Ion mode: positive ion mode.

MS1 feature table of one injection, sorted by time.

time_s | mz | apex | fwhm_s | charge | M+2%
408 | 129.961 | 6.4e0 | 4 | - | -
408 | 142.994 | 4.1e0 | 5 | - | -
409 | 391.283 | 5.1e0 | 4 | - | -
410 | 185.991 | 1.3e1 | 11 | - | -
410 | 275.899 | 5.1e0 | 5 | - | -
410 | 155.004 | 3.3e1 | 14 | - | -
410 | 100.015 | 5.1e0 | 4 | - | -
411 | 110.022 | 2.0e1 | 14 | - | -
411 | 110.527 | 4.7e0 | 4 | - | -
412 | 117.938 | 6.1e0 | 4 | - | -
412 | 137.998 | 4.1e0 | 4 | - | -
412 | 111.985 | 1.9e1 | 7 | - | -
413 | 143.970 | 1.1e1 | 6 | - | -
413 | 101.507 | 5.1e0 | 4 | - | -
413 | 107.074 | 5.1e0 | 4 | - | -
414 | 186.964 | 3.6e1 | 16 | - | -
415 | 111.524 | 9.3e0 | 10 | - | -
415 | 145.960 | 7.7e0 | 4 | - | -
415 | 171.147 | 5.1e0 | 5 | - | -
416 | 139.967 | 7.1e0 | 3 | - | -
416 | 182.979 | 1.4e1 | 5 | - | -
416 | 157.004 | 4.2e0 | 6 | - | -
417 | 158.010 | 1.3e1 | 4 | - | -
417 | 117.962 | 1.0e1 | 5 | - | -
417 | 143.963 | 1.1e1 | 3 | - | -
417 | 129.956 | 6.1e0 | 3 | - | -
418 | 145.930 | 8.1e0 | 6 | - | -
419 | 557.159 | 1.4e1 | 4 | - | -
420 | 155.000 | 2.8e1 | 5 | - | -
420 | 113.012 | 6.1e0 | 4 | - | -
420 | 155.005 | 3.3e1 | 8 | - | -
420 | 112.524 | 6.1e0 | 2 | - | -
421 | 100.015 | 5.1e0 | 4 | - | -
422 | 159.971 | 1.4e1 | 4 | - | -
422 | 124.965 | 4.1e0 | 4 | - | -
422 | 107.072 | 4.1e0 | 5 | - | -
422 | 145.959 | 1.0e1 | 4 | - | -
422 | 102.013 | 6.1e0 | 4 | - | -
423 | 172.000 | 1.5e1 | 4 | - | -
423 | 143.957 | 1.2e1 | 3 | - | -
423 | 140.994 | 5.1e0 | 5 | - | -
424 | 497.164 | 1.0e1 | 3 | - | -
424 | 528.162 | 3.2e1 | 5 | - | -
424 | 111.988 | 1.9e1 | 11 | - | -
425 | 258.890 | 9.6e0 | 2 | - | -
425 | 114.975 | 9.1e0 | 4 | - | -
425 | 139.982 | 1.5e1 | 5 | - | -
426 | 149.957 | 7.1e0 | 5 | - | -
426 | 236.945 | 7.1e0 | 5 | - | -
426 | 112.018 | 3.4e1 | 23 | - | -
427 | 112.963 | 8.9e0 | 5 | - | -
427 | 125.968 | 4.8e0 | 5 | - | -
427 | 143.967 | 1.3e1 | 4 | - | -
427 | 213.160 | 9.1e0 | 4 | - | -
427 | 145.967 | 9.0e0 | 4 | - | -
428 | 385.158 | 2.5e1 | 4 | - | -
428 | 528.169 | 2.1e1 | 3 | - | -
428 | 307.093 | 1.8e1 | 7 | - | -
428 | 346.258 | 7.4e0 | 5 | - | -
428 | 145.927 | 5.4e0 | 7 | - | -
428 | 266.063 | 3.5e1 | 5 | - | -
428 | 201.015 | 2.2e1 | 4 | - | -
428 | 182.983 | 2.2e1 | 6 | - | -
429 | 139.029 | 5.1e0 | 4 | - | -
429 | 111.522 | 1.0e1 | 8 | - | -
429 | 362.151 | 6.1e0 | 5 | - | -
430 | 114.969 | 1.0e1 | 6 | - | -
430 | 239.178 | 4.1e0 | 5 | - | -
430 | 184.984 | 7.1e0 | 4 | - | -
430 | 149.961 | 6.1e0 | 4 | - | -
431 | 155.003 | 2.9e1 | 9 | - | -
431 | 497.144 | 2.0e1 | 6 | - | -
431 | 169.985 | 1.5e1 | 8 | - | -
431 | 676.264 | 5.1e0 | 5 | - | -
431 | 102.034 | 4.1e0 | 5 | - | -
432 | 102.093 | 2.2e1 | 11 | - | -
432 | 115.970 | 1.5e1 | 6 | - | -
432 | 100.016 | 5.1e0 | 9 | - | -
432 | 112.015 | 2.3e1 | 5 | - | -
432 | 113.018 | 8.0e0 | 7 | - | -
433 | 112.521 | 5.8e0 | 6 | - | -
433 | 386.150 | 5.1e0 | 3 | - | -
436 | 111.983 | 2.7e1 | 4 | - | -
436 | 331.081 | 1.0e1 | 5 | - | -
436 | 143.963 | 1.3e1 | 4 | - | -
436 | 139.960 | 6.7e0 | 3 | - | -
437 | 171.155 | 5.1e0 | 4 | - | -
438 | 139.994 | 1.3e1 | 7 | - | -
438 | 153.123 | 4.1e0 | 4 | - | -
438 | 137.992 | 7.1e0 | 7 | - | -
438 | 155.977 | 4.1e0 | 4 | - | -
439 | 124.953 | 4.1e0 | 6 | - | -
440 | 100.511 | 2.0e1 | 10 | - | -
440 | 102.097 | 1.8e1 | 4 | - | -
441 | 159.967 | 1.2e1 | 4 | - | -
441 | 153.010 | 6.1e0 | 4 | - | -
442 | 186.963 | 3.4e1 | 11 | - | -
442 | 102.094 | 1.9e1 | 8 | - | -
442 | 396.219 | 4.1e0 | 4 | - | -
443 | 121.958 | 3.3e0 | 3 | - | -
443 | 139.023 | 6.1e0 | 5 | - | -
443 | 107.070 | 4.1e0 | 3 | - | -
445 | 114.976 | 1.0e1 | 3 | - | -
445 | 112.019 | 3.6e1 | 35 | - | -
445 | 142.965 | 1.3e1 | 4 | - | -
446 | 114.020 | 4.1e0 | 10 | - | -
447 | 171.994 | 8.1e0 | 5 | - | -
447 | 102.014 | 6.1e0 | 6 | - | -
448 | 182.984 | 2.8e1 | 4 | - | -
448 | 185.986 | 1.5e1 | 7 | - | -
448 | 153.957 | 5.1e0 | 3 | - | -
449 | 283.062 | 8.1e0 | 3 | - | -
449 | 201.013 | 2.5e1 | 7 | - | -
449 | 110.021 | 2.4e1 | 28 | - | -
449 | 147.120 | 9.1e0 | 3 | - | -
449 | 149.036 | 5.1e0 | 5 | - | -
450 | 130.972 | 4.2e1 | 13 | - | -
450 | 111.986 | 1.6e1 | 7 | - | -
450 | 102.132 | 7.1e0 | 5 | - | -
450 | 143.965 | 1.1e1 | 9 | - | -
450 | 117.970 | 4.3e0 | 3 | - | -
451 | 100.513 | 1.6e1 | 8 | - | -
451 | 128.952 | 3.4e1 | 4 | - | -
451 | 100.013 | 5.1e0 | 11 | - | -
452 | 139.994 | 1.4e1 | 9 | - | -
452 | 137.985 | 9.7e0 | 3 | - | -
453 | 155.004 | 3.6e1 | 20 | - | -
453 | 376.304 | 2.2e1 | 4 | - | -
453 | 267.078 | 1.8e1 | 5 | - | -
453 | 369.201 | 1.2e1 | 4 | - | -
453 | 130.011 | 6.4e0 | 3 | - | -
453 | 362.297 | 2.6e1 | 3 | - | -
453 | 112.961 | 1.2e1 | 5 | - | -
453 | 507.365 | 7.1e0 | 3 | - | -
454 | 149.139 | 3.2e1 | 5 | - | -
454 | 196.142 | 1.2e1 | 7 | - | -
454 | 114.972 | 7.1e0 | 4 | - | -
454 | 407.174 | 4.1e0 | 3 | - | -
455 | 186.959 | 3.4e1 | 7 | - | -
455 | 388.176 | 7.4e0 | 4 | - | -
455 | 156.999 | 6.1e0 | 4 | - | -
455 | 211.133 | 6.1e0 | 6 | - | -
455 | 154.997 | 2.6e1 | 4 | - | -
455 | 117.963 | 1.3e1 | 5 | - | -
455 | 167.147 | 9.1e0 | 4 | - | -
455 | 149.956 | 6.8e0 | 6 | - | -
455 | 113.019 | 6.3e0 | 2 | - | -
456 | 153.080 | 4.1e0 | 3 | - | -
456 | 171.146 | 4.9e0 | 3 | - | -
457 | 177.128 | 1.2e1 | 6 | - | -
457 | 326.106 | 4.1e0 | 4 | - | -
457 | 112.958 | 9.0e0 | 4 | - | -
457 | 165.990 | 7.1e0 | 3 | - | -
457 | 364.169 | 5.1e0 | 3 | - | -
457 | 110.522 | 5.1e0 | 4 | - | -
458 | 102.094 | 2.2e1 | 7 | - | -
458 | 271.086 | 2.3e1 | 2 | - | -
458 | 151.110 | 4.1e0 | 4 | - | -
459 | 119.091 | 1.2e1 | 5 | - | -
459 | 121.106 | 9.1e0 | 6 | - | -
459 | 275.090 | 8.1e0 | 3 | - | -
459 | 102.032 | 5.1e0 | 5 | - | -
459 | 273.087 | 1.9e1 | 4 | - | -
459 | 133.108 | 1.8e1 | 6 | - | -
459 | 137.100 | 5.1e0 | 3 | - | -
459 | 109.107 | 5.1e0 | 7 | - | -
460 | 130.016 | 7.2e0 | 4 | - | -
460 | 143.103 | 5.1e0 | 3 | - | -
460 | 201.010 | 2.3e1 | 5 | - | -
460 | 117.936 | 5.1e0 | 4 | - | -
461 | 127.966 | 4.1e0 | 6 | - | -
462 | 139.991 | 1.2e1 | 3 | - | -
462 | 186.960 | 2.5e1 | 4 | - | -
462 | 185.987 | 1.4e1 | 8 | - | -
462 | 162.142 | 1.3e1 | 4 | - | -
463 | 195.142 | 7.1e0 | 3 | - | -
463 | 115.969 | 1.7e1 | 8 | - | -
463 | 158.009 | 1.6e1 | 14 | - | -
463 | 147.969 | 5.1e0 | 5 | - | -
464 | 201.006 | 1.9e1 | 6 | - | -
464 | 169.980 | 1.7e1 | 5 | - | -
465 | 186.967 | 3.2e1 | 10 | - | -
465 | 310.106 | 5.1e0 | 3 | - | -
466 | 186.962 | 3.4e1 | 5 | - | -
466 | 268.084 | 1.3e1 | 3 | - | -
467 | 145.934 | 8.1e0 | 3 | - | -
467 | 113.020 | 7.1e0 | 3 | - | -
467 | 129.957 | 4.1e0 | 5 | - | -
468 | 111.987 | 1.3e1 | 4 | - | -
468 | 223.989 | 6.1e0 | 2 | - | -
468 | 111.526 | 9.1e0 | 9 | - | -
469 | 102.093 | 2.7e1 | 9 | - | -
469 | 139.026 | 5.1e0 | 3 | - | -
470 | 110.522 | 5.1e0 | 3 | - | -
471 | 171.994 | 1.0e1 | 5 | - | -
471 | 107.075 | 6.1e0 | 6 | - | -
471 | 115.965 | 1.6e1 | 4 | - | -
471 | 199.982 | 4.1e0 | 5 | - | -
472 | 201.006 | 2.1e1 | 4 | - | -
472 | 111.520 | 1.0e1 | 2 | - | -
